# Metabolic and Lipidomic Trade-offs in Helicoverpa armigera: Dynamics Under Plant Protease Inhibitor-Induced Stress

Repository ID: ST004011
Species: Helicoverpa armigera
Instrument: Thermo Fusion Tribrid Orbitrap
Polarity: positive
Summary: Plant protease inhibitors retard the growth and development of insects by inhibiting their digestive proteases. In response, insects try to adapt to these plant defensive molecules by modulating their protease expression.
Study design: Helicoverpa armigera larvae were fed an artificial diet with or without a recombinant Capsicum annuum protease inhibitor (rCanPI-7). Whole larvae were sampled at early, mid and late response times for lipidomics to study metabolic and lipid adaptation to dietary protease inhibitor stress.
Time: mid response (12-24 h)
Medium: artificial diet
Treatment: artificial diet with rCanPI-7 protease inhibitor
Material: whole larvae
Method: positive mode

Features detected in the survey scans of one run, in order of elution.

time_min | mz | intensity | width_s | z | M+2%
2.08 | 528.407 | 1.0e5 | 13 | - | -
2.08 | 259.204 | 9.7e4 | 11 | - | -
2.08 | 455.293 | 9.0e4 | 9 | - | -
2.08 | 470.792 | 8.2e4 | 11 | - | -
2.08 | 339.188 | 7.5e4 | 9 | - | -
2.11 | 922.626 | 8.8e5 | 15 | 1 | 17
2.11 | 437.788 | 4.7e5 | 13 | 2 | -
2.11 | 488.261 | 4.0e5 | 11 | - | -
2.11 | 374.324 | 1.7e5 | 9 | - | -
2.11 | 488.356 | 1.3e5 | 7 | - | -
2.11 | 227.199 | 1.0e5 | 13 | - | -
2.11 | 435.248 | 9.8e4 | 7 | - | -
2.11 | 371.160 | 9.3e4 | 7 | - | -
2.11 | 462.318 | 8.4e4 | 7 | - | -
2.11 | 408.247 | 8.3e4 | 7 | - | -
2.11 | 409.191 | 8.2e4 | 9 | - | -
2.11 | 484.381 | 7.8e4 | 9 | - | -
2.14 | 507.269 | 9.9e5 | 7 | 1 | -
2.14 | 311.256 | 8.9e5 | 15 | 1 | -
2.14 | 367.222 | 5.6e5 | 9 | 1 | -
2.14 | 314.340 | 4.1e5 | 13 | 1 | -
2.14 | 498.280 | 3.3e5 | 22 | - | -
2.14 | 293.246 | 3.0e5 | 22 | 1 | -
2.14 | 895.498 | 1.3e5 | 13 | - | -
2.14 | 363.191 | 8.6e4 | 13 | - | -
2.14 | 836.501 | 8.5e4 | 9 | - | -
2.17 | 448.316 | 1.4e6 | 13 | 2 | -
2.17 | 398.324 | 1.1e6 | 11 | 1 | -
2.17 | 523.242 | 8.5e5 | 7 | 1 | -
2.17 | 325.235 | 2.5e5 | 22 | - | -
2.20 | 383.288 | 1.4e6 | 13 | 1 | -
2.20 | 452.274 | 7.0e5 | 20 | - | -
2.20 | 454.290 | 5.9e5 | 15 | - | -
2.20 | 604.289 | 4.9e5 | 14 | - | -
2.20 | 354.334 | 4.1e5 | 15 | - | -
2.20 | 791.472 | 3.8e5 | 14 | - | -
2.20 | 833.551 | 3.7e5 | 13 | - | -
2.20 | 417.237 | 3.4e5 | 9 | - | -
2.20 | 747.446 | 3.1e5 | 16 | - | -
2.20 | 807.446 | 3.0e5 | 18 | - | -
2.20 | 313.272 | 3.0e5 | 24 | - | -
2.23 | 1004.616 | 8.0e5 | 7 | 1 | -
2.23 | 1013.651 | 5.3e5 | 7 | 1 | -
2.23 | 835.498 | 2.1e5 | 15 | - | -
2.26 | 1050.652 | 1.0e6 | 14 | 2 | -
2.26 | 332.329 | 6.8e5 | 16 | - | -
2.26 | 1040.621 | 6.1e5 | 28 | 2 | -
2.26 | 1030.134 | 4.2e5 | 7 | - | -
2.26 | 763.419 | 3.5e5 | 11 | - | -
2.26 | 703.402 | 2.9e5 | 16 | - | -
2.26 | 811.476 | 1.6e5 | 11 | - | -
2.29 | 599.316 | 9.1e5 | 23 | 1 | -
2.29 | 1076.598 | 3.4e5 | 10 | - | -
2.29 | 333.332 | 3.0e5 | 14 | - | -
2.29 | 995.605 | 2.3e5 | 12 | - | -
2.29 | 703.420 | 1.9e5 | 14 | - | -
2.29 | 442.350 | 1.7e5 | 14 | - | -
2.29 | 259.915 | 1.4e5 | 9 | - | -
2.32 | 1052.155 | 6.0e5 | 11 | - | -
2.32 | 1021.607 | 4.3e5 | 32 | - | -
2.32 | 351.335 | 4.2e5 | 18 | - | -
2.32 | 610.412 | 4.1e5 | 19 | - | -
2.35 | 520.373 | 1.3e6 | 21 | 1 | -
2.35 | 523.875 | 1.2e6 | 10 | - | -
2.35 | 516.836 | 1.1e6 | 10 | - | -
2.35 | 339.287 | 9.4e5 | 17 | 1 | -
2.35 | 581.306 | 5.6e5 | 32 | - | -
2.35 | 1020.102 | 4.4e5 | 14 | - | -
2.35 | 517.828 | 3.7e5 | 17 | - | -
2.35 | 524.886 | 3.4e5 | 25 | - | -
2.35 | 1048.610 | 2.6e5 | 12 | - | -
2.35 | 520.414 | 2.6e5 | 14 | - | -
2.35 | 308.293 | 2.5e5 | 17 | - | -
2.35 | 306.277 | 1.5e5 | 18 | - | -
2.38 | 1001.578 | 6.3e5 | 17 | 1 | -
2.38 | 371.288 | 5.8e5 | 25 | 1 | -
2.38 | 1043.626 | 3.8e5 | 19 | 1 | -
2.38 | 480.305 | 3.1e5 | 12 | - | -
2.38 | 1001.629 | 2.0e5 | 9 | - | -
2.38 | 1035.574 | 1.8e5 | 23 | - | -
2.41 | 570.352 | 2.2e5 | 18 | - | -
2.41 | 503.317 | 1.5e5 | 12 | - | -
2.44 | 614.444 | 1.0e6 | 14 | 1 | -
2.44 | 386.324 | 2.2e5 | 23 | - | -
2.44 | 491.426 | 2.0e5 | 72 | - | -
2.44 | 279.645 | 1.4e5 | 18 | - | -
2.47 | 886.587 | 1.3e6 | 14 | 1 | -
2.47 | 487.294 | 1.2e6 | 29 | - | -
2.47 | 634.392 | 6.0e5 | 17 | 1 | -
2.47 | 1006.624 | 5.4e5 | 16 | 1 | -
2.47 | 966.589 | 5.0e5 | 11 | - | -
2.47 | 839.582 | 4.6e5 | 12 | - | -
2.47 | 928.634 | 3.8e5 | 14 | 1 | -
2.47 | 964.578 | 3.2e5 | 14 | - | -
2.47 | 392.277 | 3.1e5 | 12 | - | -
2.47 | 817.600 | 2.3e5 | 9 | - | -
2.47 | 1006.130 | 2.3e5 | 11 | - | -
2.47 | 908.568 | 2.2e5 | 16 | - | -
2.47 | 1158.676 | 1.7e5 | 14 | - | -
2.47 | 454.361 | 1.7e5 | 14 | - | -
